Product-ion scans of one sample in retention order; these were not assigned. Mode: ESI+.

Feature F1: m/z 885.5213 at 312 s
885.5210[1.000]
883.5059[0.318]
760.4344[0.115]
761.4386[0.055]
759.4252[0.039]
882.4935[0.039]
343.1701[0.036]
634.3421[0.032]
633.3364[0.027]
468.2545[0.020]

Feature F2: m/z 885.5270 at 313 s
885.5266[1.000]
883.5109[0.187]
760.4412[0.129]
761.4445[0.059]
343.1720[0.054]
759.4321[0.027]
468.2574[0.022]
882.4996[0.020]
635.3523[0.020]
634.3467[0.017]

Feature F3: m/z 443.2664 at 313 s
343.1709[1.000]
126.0933[0.611]
344.1747[0.235]
83.0865[0.204]
325.1605[0.115]
124.0790[0.086]
316.1596[0.071]
345.1793[0.067]
125.0859[0.066]
150.0941[0.062]

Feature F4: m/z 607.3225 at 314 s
166.0893[1.000]
168.1053[0.286]
291.1757[0.284]
148.0780[0.271]
293.1914[0.252]
180.1059[0.173]
273.1642[0.157]
275.1812[0.117]
150.0939[0.098]
167.0923[0.080]

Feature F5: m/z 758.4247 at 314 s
758.4246[1.000]
275.1808[0.185]
470.2715[0.121]
595.3615[0.099]
756.4111[0.096]
293.1918[0.067]
714.4348[0.060]
740.4163[0.052]
615.3304[0.052]
180.1060[0.051]

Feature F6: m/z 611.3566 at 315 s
168.1055[1.000]
293.1922[0.730]
166.0898[0.501]
275.1818[0.400]
180.1057[0.364]
150.0944[0.341]
148.0789[0.179]
294.1951[0.121]
291.1758[0.105]
169.1085[0.104]

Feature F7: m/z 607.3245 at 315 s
166.0899[1.000]
168.1055[0.710]
293.1920[0.563]
148.0785[0.296]
291.1767[0.272]
275.1809[0.270]
150.0948[0.237]
273.1655[0.175]
180.1060[0.144]
167.0927[0.115]

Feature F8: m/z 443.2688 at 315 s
343.1735[1.000]
126.0941[0.572]
316.1625[0.304]
344.1747[0.256]
83.0878[0.236]
124.0787[0.116]
317.1667[0.086]
180.1063[0.085]
150.0961[0.080]
166.0905[0.076]

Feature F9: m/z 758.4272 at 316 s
303.1767[1.000]
395.2424[0.962]
270.1546[0.960]
280.1401[0.867]
758.4283[0.692]
595.3635[0.615]
470.2762[0.493]
756.4133[0.340]
343.1728[0.290]
281.1423[0.253]

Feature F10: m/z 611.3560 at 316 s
168.1053[1.000]
293.1919[0.722]
275.1811[0.416]
150.0941[0.382]
180.1056[0.208]
166.0895[0.156]
294.1949[0.127]
169.1083[0.107]
276.1848[0.079]
233.1692[0.061]

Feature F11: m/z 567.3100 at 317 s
487.3518[1.000]
235.1738[0.431]
488.3547[0.389]
567.3098[0.354]
189.1674[0.235]
175.1514[0.136]
233.1577[0.128]
173.1366[0.111]
217.1637[0.107]
95.0871[0.083]

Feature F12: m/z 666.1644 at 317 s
133.0883[1.000]
457.2040[0.710]
89.0618[0.543]
177.1163[0.442]
124.0830[0.380]
102.0701[0.277]
180.1074[0.202]
458.2047[0.194]
329.1905[0.179]
166.0938[0.179]

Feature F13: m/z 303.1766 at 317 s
243.1541[1.000]
215.1235[0.228]
303.1762[0.208]
180.1046[0.156]
230.1461[0.150]
244.1583[0.149]
148.0790[0.109]
229.1374[0.102]
228.1311[0.099]
124.0784[0.093]

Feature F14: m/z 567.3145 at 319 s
133.0891[1.000]
89.0617[0.800]
567.3101[0.630]
487.3529[0.519]
177.1167[0.512]
124.0831[0.425]
102.0699[0.334]
144.0800[0.204]
87.0463[0.181]
73.0305[0.180]

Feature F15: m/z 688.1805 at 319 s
133.0898[1.000]
89.0623[0.686]
102.0706[0.488]
177.1162[0.432]
124.0843[0.322]
180.1071[0.273]
173.1327[0.233]
144.0783[0.222]
162.1177[0.213]
146.0970[0.210]

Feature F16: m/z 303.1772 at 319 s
243.1543[1.000]
180.1070[0.319]
303.1762[0.242]
124.0790[0.204]
228.1298[0.189]
148.0795[0.163]
166.0906[0.156]
244.1594[0.150]
230.1461[0.144]
214.1148[0.119]

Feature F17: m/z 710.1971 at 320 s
133.0891[1.000]
177.1173[0.447]
89.0619[0.434]
124.0832[0.286]
102.0699[0.256]
180.1068[0.246]
80.0560[0.161]
146.0974[0.134]
595.3644[0.132]
292.1352[0.122]

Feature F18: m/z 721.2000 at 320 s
133.0892[1.000]
89.0624[0.571]
177.1168[0.501]
124.0841[0.348]
102.0705[0.330]
144.0806[0.195]
87.0466[0.161]
593.3480[0.146]
146.0972[0.136]
221.1438[0.125]

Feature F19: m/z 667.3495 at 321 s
457.2076[1.000]
667.3497[0.547]
549.3186[0.362]
458.2121[0.279]
345.1521[0.213]
607.3259[0.160]
180.1062[0.122]
550.3248[0.119]
202.0903[0.094]
363.1623[0.080]

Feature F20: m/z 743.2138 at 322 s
133.0887[1.000]
89.0621[0.709]
177.1165[0.502]
124.0832[0.319]
102.0697[0.309]
146.0971[0.229]
144.0799[0.152]
87.0460[0.142]
221.1436[0.140]
80.0568[0.122]

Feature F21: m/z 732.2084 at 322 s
133.0889[1.000]
177.1160[0.527]
89.0622[0.527]
124.0835[0.414]
102.0703[0.305]
146.0976[0.279]
180.1063[0.210]
166.0923[0.208]
87.0456[0.158]
80.0567[0.156]

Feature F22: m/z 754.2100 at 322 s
133.0892[1.000]
89.0619[0.550]
177.1161[0.434]
124.0830[0.334]
102.0707[0.235]
146.0968[0.193]
166.0947[0.176]
155.1034[0.114]
221.1416[0.105]
87.0464[0.100]

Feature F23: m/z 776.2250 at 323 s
133.0875[1.000]
89.0609[0.662]
177.1145[0.507]
124.0820[0.296]
102.0688[0.226]
146.0950[0.183]
155.1010[0.175]
144.0789[0.169]
166.0915[0.168]
87.0455[0.163]

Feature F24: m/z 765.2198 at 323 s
133.0872[1.000]
89.0608[0.594]
177.1142[0.525]
124.0821[0.323]
102.0687[0.241]
144.0787[0.199]
146.0953[0.196]
155.1019[0.167]
221.1407[0.166]
166.0933[0.159]

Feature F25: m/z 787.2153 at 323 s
133.0873[1.000]
89.0609[0.521]
177.1146[0.514]
124.0826[0.309]
102.0690[0.298]
787.2048[0.235]
221.1405[0.167]
166.0919[0.156]
146.0955[0.148]
144.0785[0.145]

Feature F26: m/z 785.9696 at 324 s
133.0875[1.000]
177.1143[0.516]
89.0608[0.487]
102.0688[0.331]
124.0820[0.299]
146.0966[0.189]
87.0449[0.149]
144.0788[0.136]
221.1407[0.134]
80.0555[0.122]

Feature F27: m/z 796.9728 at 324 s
133.0873[1.000]
89.0609[0.518]
177.1143[0.448]
124.0824[0.305]
102.0692[0.200]
146.0954[0.186]
87.0454[0.132]
155.1008[0.130]
221.1413[0.126]
144.0785[0.124]

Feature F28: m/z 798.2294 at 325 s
133.0860[1.000]
89.0598[0.572]
177.1125[0.406]
124.0804[0.333]
102.0674[0.173]
144.0764[0.162]
146.0942[0.160]
155.0990[0.127]
166.0899[0.117]
221.1392[0.107]

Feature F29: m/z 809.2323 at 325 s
133.0856[1.000]
89.0595[0.497]
177.1119[0.463]
124.0801[0.310]
102.0677[0.258]
146.0938[0.215]
144.0772[0.192]
155.0990[0.156]
166.0896[0.144]
221.1396[0.133]

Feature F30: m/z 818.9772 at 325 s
133.0858[1.000]
177.1121[0.580]
89.0600[0.547]
124.0804[0.390]
102.0680[0.324]
146.0935[0.193]
166.0900[0.163]
144.0762[0.150]
221.1376[0.148]
87.0443[0.127]

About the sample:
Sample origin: Homo sapiens
MS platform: maXis
Sample: extract: 90% ethanol, resuspended in 50% methanol; material: feces (swab extract); method: C18 RP-UHPLC, positive ESI, Bruker maXis Impact HD
Study: feeding study
